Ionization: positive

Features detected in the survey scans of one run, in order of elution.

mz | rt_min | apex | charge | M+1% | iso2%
530.295 | 7.31 | 1.0e4 | 1 | 23 | -
487.250 | 7.31 | 9.8e3 | - | - | -
320.330 | 7.31 | 7.4e3 | 1 | 26 | -
142.977 | 7.32 | 7.8e3 | - | - | -
337.272 | 7.32 | 5.2e3 | - | - | -
558.389 | 7.33 | 1.3e4 | 1 | 38 | -
534.390 | 7.33 | 1.1e4 | 1 | 24 | -
428.333 | 7.33 | 5.7e3 | - | - | -
450.298 | 7.33 | 5.5e3 | - | - | -
377.263 | 7.33 | 5.5e3 | - | - | -
263.237 | 7.33 | 5.6e3 | - | - | -
355.284 | 7.33 | 4.8e3 | 1 | 39 | -
142.979 | 7.36 | 7.7e3 | - | - | -
185.114 | 7.38 | 6.7e3 | - | - | -
450.293 | 7.38 | 5.7e3 | - | - | -
165.091 | 7.38 | 5.7e3 | - | - | -
658.508 | 7.38 | 4.6e3 | 1 | 41 | -
437.190 | 7.39 | 4.8e3 | 1 | 30 | -
605.549 | 7.40 | 8.3e3 | - | - | -
614.483 | 7.40 | 5.5e3 | 1 | 37 | -
337.103 | 7.40 | 5.1e3 | 1 | 22 | -
496.337 | 7.40 | 9.6e3 | 1 | 22 | -
603.540 | 7.42 | 5.8e3 | - | - | -
538.383 | 7.42 | 1.0e4 | - | - | -
492.572 | 7.42 | 8.6e3 | - | - | -
229.139 | 7.42 | 6.2e3 | - | - | -
343.290 | 7.42 | 4.8e3 | - | - | -
665.464 | 7.43 | 6.9e3 | - | - | -
570.457 | 7.43 | 5.8e3 | 1 | 28 | -
351.217 | 7.45 | 2.1e4 | 1 | 29 | 14
536.407 | 7.45 | 2.1e4 | - | - | -
558.387 | 7.45 | 6.2e3 | - | - | -
526.429 | 7.45 | 5.8e3 | 1 | 33 | -
540.343 | 7.46 | 2.1e4 | 1 | 24 | 9
293.224 | 7.46 | 1.0e4 | 1 | 24 | -
383.167 | 7.46 | 8.4e3 | 1 | 24 | -
329.575 | 7.46 | 5.4e3 | - | - | -
783.564 | 7.46 | 5.0e3 | - | - | -
435.181 | 7.46 | 8.3e3 | 1 | 28 | -
480.345 | 7.47 | 2.6e4 | 1 | 24 | -
560.412 | 7.47 | 6.1e3 | - | - | -
482.409 | 7.47 | 5.0e3 | - | - | -
481.346 | 7.48 | 5.3e3 | - | - | -
383.277 | 7.48 | 4.8e3 | - | - | -
491.273 | 7.48 | 1.1e4 | - | - | -
584.404 | 7.48 | 9.1e3 | 1 | 30 | -
502.326 | 7.48 | 4.4e3 | 1 | 34 | -
182.961 | 7.48 | 4.4e3 | - | - | -
665.461 | 7.49 | 6.8e3 | - | - | -
256.263 | 7.49 | 1.6e4 | - | - | -
443.333 | 7.49 | 5.2e3 | - | - | -
229.140 | 7.50 | 6.3e3 | - | - | -
142.979 | 7.50 | 5.4e3 | - | - | -
332.331 | 7.51 | 1.4e4 | - | - | -
241.883 | 7.51 | 8.2e3 | - | - | -
310.311 | 7.51 | 7.6e3 | - | - | -
280.096 | 7.51 | 7.1e3 | - | - | -
77.038 | 7.51 | 5.7e3 | - | - | -
382.314 | 7.51 | 4.3e3 | - | - | -
428.333 | 7.51 | 6.7e3 | - | - | -
284.910 | 7.51 | 4.7e3 | - | - | -
133.062 | 7.52 | 4.6e3 | - | - | -
378.296 | 7.53 | 9.0e3 | 1 | 21 | -
472.362 | 7.53 | 5.7e3 | 1 | 34 | -
225.911 | 7.53 | 5.6e3 | - | - | -
352.176 | 7.53 | 4.6e3 | - | - | -
605.552 | 7.54 | 8.6e3 | - | - | -
343.286 | 7.54 | 6.5e3 | - | - | -
311.152 | 7.54 | 5.6e3 | - | - | -
337.104 | 7.54 | 5.0e3 | - | - | -
219.207 | 7.54 | 4.5e3 | - | - | -
510.451 | 7.56 | 2.2e4 | 1 | 31 | 6
742.500 | 7.56 | 1.1e4 | - | - | -
714.462 | 7.56 | 6.7e3 | 1 | 35 | -
705.589 | 7.56 | 5.2e3 | - | - | -
411.180 | 7.57 | 8.2e3 | - | - | -
633.517 | 7.57 | 5.4e3 | - | - | -
118.064 | 7.57 | 2.2e4 | - | - | -
605.548 | 7.57 | 1.0e4 | 1 | 40 | -
752.534 | 7.57 | 5.3e3 | - | - | -
808.580 | 7.58 | 2.7e4 | 1 | 38 | -
327.215 | 7.58 | 2.3e4 | 1 | 31 | -
235.169 | 7.58 | 2.0e4 | 1 | 20 | -
810.592 | 7.58 | 1.9e4 | 1 | 36 | -
207.136 | 7.58 | 1.0e4 | 1 | 15 | -
717.681 | 7.58 | 7.8e3 | - | - | -
768.587 | 7.58 | 7.1e3 | 1 | 36 | -
485.188 | 7.58 | 5.5e3 | 1 | 23 | -
577.519 | 7.58 | 5.4e3 | - | - | -
115.053 | 7.58 | 5.1e3 | - | - | -
177.162 | 7.58 | 4.8e3 | - | - | -
135.117 | 7.58 | 4.6e3 | - | - | -
756.541 | 7.58 | 4.3e3 | - | - | -
359.165 | 7.58 | 1.8e4 | 1 | 21 | -
669.416 | 7.58 | 1.6e4 | 1 | 38 | 9
780.551 | 7.58 | 1.6e4 | 1 | 38 | -
687.388 | 7.58 | 1.2e4 | 1 | 43 | 45
259.166 | 7.58 | 1.1e4 | - | - | -
675.434 | 7.58 | 1.1e4 | 1 | 39 | -
417.198 | 7.58 | 9.0e3 | - | - | -
